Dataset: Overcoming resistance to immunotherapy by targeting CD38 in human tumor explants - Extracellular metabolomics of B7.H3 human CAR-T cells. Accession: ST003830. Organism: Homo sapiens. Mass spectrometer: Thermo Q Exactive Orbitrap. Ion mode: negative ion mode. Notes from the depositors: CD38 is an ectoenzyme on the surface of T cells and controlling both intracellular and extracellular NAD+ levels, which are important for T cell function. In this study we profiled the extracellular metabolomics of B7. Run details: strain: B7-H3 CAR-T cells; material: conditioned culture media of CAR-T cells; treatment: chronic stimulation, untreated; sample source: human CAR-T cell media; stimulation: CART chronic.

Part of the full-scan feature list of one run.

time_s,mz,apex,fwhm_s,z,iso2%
308,210.973,4.7e5,6,-,-
308,82.954,3.5e5,17,-,-
308,392.173,2.8e5,18,-,-
309,169.061,5.8e5,47,-,-
309,91.063,4.6e5,3,-,-
309,197.056,3.0e5,39,-,-
309,330.063,2.8e5,14,-,-
311,91.016,3.3e5,10,-,-
311,135.066,3.0e5,17,-,-
312,90.027,2.7e6,6,1,-
312,172.097,3.5e5,53,-,-
312,281.083,2.5e5,16,-,-
313,91.063,8.1e5,7,-,-
313,195.013,7.4e5,22,-,-
313,91.049,5.1e5,8,-,-
313,134.993,5.1e5,15,-,-
313,553.167,3.1e5,14,-,-
313,154.014,2.6e5,15,-,-
314,190.076,1.4e6,13,-,-
314,196.028,9.2e5,32,-,-
314,175.047,7.0e5,13,-,-
314,219.175,3.3e5,192,-,-
315,72.993,1.0e6,14,-,-
315,293.051,8.1e5,18,-,-
315,367.081,6.3e5,14,-,-
315,241.035,5.4e5,36,-,-
315,152.006,4.0e5,7,-,-
316,146.045,2.8e6,47,-,-
316,157.013,2.3e6,17,-,-
316,110.024,1.4e6,30,-,-
316,552.164,1.1e6,14,-,-
316,100.040,8.5e5,21,-,-
316,414.086,5.6e5,47,-,-
316,136.028,4.7e5,13,-,-
316,209.083,4.2e5,8,-,-
316,289.103,2.8e5,23,-,-
316,294.144,2.7e5,34,-,-
318,91.043,2.4e6,9,-,-
318,176.071,8.2e5,78,-,-
318,133.995,6.9e5,14,-,-
318,91.045,4.7e5,15,-,-
318,285.024,2.8e5,18,-,-
319,91.044,9.4e5,9,-,-
319,75.008,6.0e5,21,-,-
319,91.063,5.7e5,6,-,-
319,391.081,5.0e5,13,-,-
319,150.023,4.3e5,34,-,-
319,226.083,3.6e5,18,-,-
319,200.092,3.5e5,52,-,-
319,197.005,3.2e5,20,-,-
319,289.056,3.1e5,30,-,-
319,344.062,2.5e5,11,-,-
320,160.061,5.8e5,52,-,-
320,371.062,2.9e5,20,-,-
320,390.130,2.6e5,23,-,-
321,216.087,1.5e6,46,-,-
321,98.024,1.2e6,65,-,-
321,263.051,4.9e5,9,-,-
321,88.040,3.9e5,45,-,-
321,225.051,3.2e5,31,-,-
321,509.121,2.7e5,15,-,-
322,135.056,1.9e6,5,-,-
322,178.050,1.3e6,5,-,-
322,257.030,1.1e6,34,-,-
322,106.041,6.9e5,17,-,-
322,230.066,5.2e5,42,-,-
322,148.051,3.7e5,9,-,-
322,157.051,3.4e5,9,-,-
322,265.057,3.1e5,16,-,-
323,237.124,2.1e6,103,1,-
323,463.035,5.8e5,26,-,-
323,140.035,4.5e5,36,-,-
323,236.032,3.0e5,9,-,-
323,156.066,2.8e5,63,-,-
324,130.079,1.3e6,15,-,-
324,137.024,5.5e5,28,-,-
324,247.062,4.9e5,13,-,-
324,152.035,4.6e5,13,-,-
324,356.079,2.9e5,9,-,-
324,215.082,2.9e5,18,-,-
326,130.081,2.8e6,14,-,-
326,302.068,1.3e6,14,-,-
326,188.056,8.8e5,48,-,-
326,448.163,5.5e5,14,-,-
326,130.071,4.5e5,5,-,-
326,288.107,4.1e5,11,-,-
326,84.045,3.6e5,40,-,-
326,211.072,3.1e5,38,-,-
326,329.051,3.0e5,38,-,-
326,296.099,3.0e5,28,-,-
326,327.984,2.8e5,11,-,-
326,301.056,2.6e5,32,-,-
327,247.045,7.6e5,44,-,-
327,156.103,6.8e5,22,-,-
327,130.077,6.7e5,16,-,-
327,158.082,6.2e5,24,-,-
327,301.072,4.7e5,14,-,-
327,237.061,4.4e5,13,-,-
327,256.093,4.1e5,15,-,-
327,222.134,3.5e5,7,-,-
327,185.003,2.8e5,9,-,-
328,302.056,2.7e6,9,-,-
328,224.092,1.5e6,18,-,-
328,328.980,1.4e6,13,-,-
328,111.008,1.2e6,15,-,-
328,278.124,1.1e6,9,-,-
328,185.093,1.0e6,11,-,-
328,183.006,8.1e5,9,-,-
328,165.040,6.9e5,25,-,-
328,180.103,5.8e5,21,-,-
328,169.098,5.1e5,29,-,-
328,190.050,5.1e5,15,-,-
328,103.999,4.9e5,21,-,-
328,260.048,4.6e5,26,-,-
328,347.042,4.3e5,14,-,-
328,357.093,3.8e5,32,-,-
328,198.113,3.5e5,15,-,-
328,299.040,3.1e5,14,-,-
328,256.046,2.8e5,38,-,-
328,201.087,2.7e5,11,-,-
329,413.083,2.7e6,47,-,-
329,166.054,2.1e6,249,-,-
329,89.021,2.0e6,8,-,-
329,170.079,9.5e5,14,-,-
329,250.007,9.4e5,11,-,-
329,173.026,4.6e5,9,-,-
329,463.072,3.4e5,30,-,-
329,130.113,2.7e5,9,-,-
329,507.202,2.5e5,22,-,-
330,236.105,4.9e5,24,-,-
330,207.077,4.8e5,17,-,-
330,162.960,4.1e5,25,-,-
331,172.957,2.1e6,47,-,-
331,89.046,5.7e5,13,-,-
331,218.066,4.2e5,17,-,-
331,226.075,3.8e5,10,-,-
331,127.003,3.7e5,20,-,-
331,357.046,3.4e5,26,-,-
331,264.026,3.3e5,9,-,-
331,188.092,3.0e5,47,-,-
331,274.074,2.5e5,15,-,-
332,103.040,2.3e6,56,-,-
332,103.015,1.5e6,11,-,-
332,217.052,1.3e6,22,-,-
332,317.101,3.3e5,13,-,-
332,184.061,3.2e5,8,-,-
332,129.038,2.7e5,23,-,-
332,324.092,2.7e5,7,-,-
334,131.084,2.3e6,17,-,-
334,130.094,2.0e6,15,-,-
334,130.072,9.2e5,14,-,-
334,136.101,8.0e5,15,-,-
334,89.001,8.0e5,8,-,-
334,89.016,5.5e5,14,-,-
334,89.034,5.4e5,7,-,-
334,238.083,2.7e5,29,-,-
335,244.063,2.6e6,42,-,-
335,263.022,2.0e6,22,-,-
335,390.157,8.9e5,13,-,-
335,283.163,8.7e5,16,-,-
335,139.051,8.5e5,50,-,-
335,242.139,4.3e5,16,-,-
335,323.061,4.2e5,21,-,-
335,351.019,2.8e5,14,-,-
336,130.048,1.2e6,11,-,-
336,130.128,9.7e5,8,-,-
336,130.104,7.4e5,13,-,-
337,199.072,3.5e5,31,-,-
338,198.149,1.3e6,17,-,-
338,294.178,5.3e5,152,-,-
338,240.051,2.9e5,21,-,-
338,340.051,2.8e5,18,-,-
338,327.996,2.5e5,23,-,-
339,89.033,4.7e5,17,-,-
339,74.025,3.4e5,41,-,-
339,127.003,3.1e5,33,-,-
339,238.127,2.8e5,21,-,-
339,139.975,2.5e5,30,-,-
342,187.032,1.3e6,10,-,-
342,200.061,4.6e5,31,-,-
342,263.057,2.7e5,24,-,-
342,137.035,2.7e5,22,-,-
342,174.077,2.5e5,23,-,-
343,201.057,1.9e6,33,-,-
343,123.056,1.6e6,23,-,-
343,116.035,5.8e5,28,-,-
343,233.083,4.4e5,30,-,-
343,135.066,2.6e5,8,-,-
344,186.054,4.1e5,9,-,-
344,231.068,2.6e5,16,-,-
345,228.931,2.7e5,29,-,-
347,232.924,5.9e5,14,-,-
347,186.036,5.1e5,10,-,-
347,333.091,4.4e5,30,-,-
349,87.045,3.2e5,22,-,-
349,90.030,2.9e5,11,-,-
351,89.022,2.8e6,10,-,-
351,89.002,8.9e5,11,-,-
351,116.959,3.2e5,41,-,-
351,239.139,3.0e5,53,-,-
